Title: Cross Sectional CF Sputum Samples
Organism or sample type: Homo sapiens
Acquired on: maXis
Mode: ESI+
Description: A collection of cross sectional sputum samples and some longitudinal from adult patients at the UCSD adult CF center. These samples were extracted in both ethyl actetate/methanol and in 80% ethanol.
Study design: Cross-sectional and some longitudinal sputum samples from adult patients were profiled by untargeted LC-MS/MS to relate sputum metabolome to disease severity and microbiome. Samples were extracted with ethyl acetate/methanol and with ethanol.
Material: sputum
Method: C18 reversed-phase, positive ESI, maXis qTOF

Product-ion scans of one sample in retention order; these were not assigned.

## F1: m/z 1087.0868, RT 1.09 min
120.0629 7
153.0491 5
157.0670 6
166.0722 11
167.0772 6
241.0981 5
256.1267 6
305.0931 5
417.2530 5
503.2044 5
516.2454 5
778.2891 5
922.0085 100
922.1455 8
922.1888 6
923.0120 27
924.0180 8
924.0922 6

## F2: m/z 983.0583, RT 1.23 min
133.0813 14
150.0023 12
284.0849 10
405.0677 12
455.2271 11
490.3102 13
526.2392 10
535.2934 12
593.1272 13
629.1105 11
629.3997 11
736.2046 11
763.1349 12
922.0114 100
923.0016 18
923.1628 13
933.3681 12
952.4250 11

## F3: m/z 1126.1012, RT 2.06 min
147.0947 12
176.0883 9
188.0610 70
189.0635 12
204.1018 12
205.0401 9
205.0864 100
206.0862 10
306.1394 14
366.1412 10
389.1516 10
432.1735 13
467.1981 10
518.2985 10
695.0544 11
722.1466 9
753.0809 11
921.9975 22

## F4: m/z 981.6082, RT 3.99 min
219.1084 10
274.0922 10
300.1432 10
356.2090 13
359.4204 11
428.2398 10
474.2498 12
492.2404 10
507.2518 10
536.3337 11
579.2855 11
603.3112 11
625.2906 16
684.2168 11
873.1545 13
922.0023 29
975.6946 11
981.6063 100

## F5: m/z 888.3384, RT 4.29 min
110.0549 14
229.1537 17
257.1429 14
276.1335 13
291.0839 17
313.1536 22
328.1461 19
359.9107 14
494.3113 13
525.6152 16
540.2742 18
555.2149 14
556.2032 17
674.2851 19
676.2897 15
702.2879 17
773.4119 15
888.3375 100

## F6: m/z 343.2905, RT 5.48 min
64.9979 10
81.0490 13
97.9803 10
111.0603 11
161.0891 13
183.1578 13
188.9844 11
201.0007 11
211.0473 12
212.9432 11
227.0449 7
240.2243 100
240.2610 17
241.2199 11
265.1871 10

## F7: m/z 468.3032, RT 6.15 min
86.0771 9
98.9669 9
99.0282 11
104.0891 47
108.0761 10
119.9957 9
124.9849 14
134.9874 13
138.0094 16
142.9957 10
164.9152 9
166.8988 9
184.0607 100
184.0987 9
186.0688 9
211.2034 9
277.9633 9
285.2361 12

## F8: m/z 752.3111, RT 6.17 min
86.0767 14
107.0636 14
111.0625 15
112.0706 14
119.0741 14
190.1588 13
201.1098 16
215.1247 13
277.0989 13
307.8882 15
357.1929 14
389.3023 13
437.1903 100
438.1922 26
520.9451 13
547.1378 13
548.0309 13
558.2183 13

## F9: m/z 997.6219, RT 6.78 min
104.0910 18
105.0943 9
184.0624 23
416.6813 6
459.2486 7
478.3215 10
496.3369 33
497.3396 27
498.2352 6
498.3376 14
499.3430 8
518.3190 100
519.3239 40
520.3355 7
521.3311 6
600.4515 6
992.6732 10
993.6725 8

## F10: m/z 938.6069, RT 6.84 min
104.0881 7
146.9670 9
184.0622 8
339.2838 5
407.1195 5
419.2404 6
459.2448 6
462.2889 8
485.2594 18
486.2562 11
496.3365 17
497.3401 6
502.2900 14
524.2680 9
544.3350 100
545.3385 27
546.3372 10
615.8049 7

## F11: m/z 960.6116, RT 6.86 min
184.0626 6
308.2917 3
339.2835 32
340.2908 7
419.2497 3
438.2961 3
462.2917 16
463.2952 6
480.3056 100
481.3081 24
482.3112 8
482.3578 3
502.2839 4
522.3513 5
544.3384 4

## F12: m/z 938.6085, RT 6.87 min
184.0594 10
214.0734 6
346.7245 6
425.2505 6
459.2456 17
460.2766 10
461.2833 7
496.3319 17
497.3449 8
502.2885 100
503.2898 30
503.3867 6
518.3131 5
518.3939 6
544.3428 22
544.6669 6
545.3381 6
872.4269 6
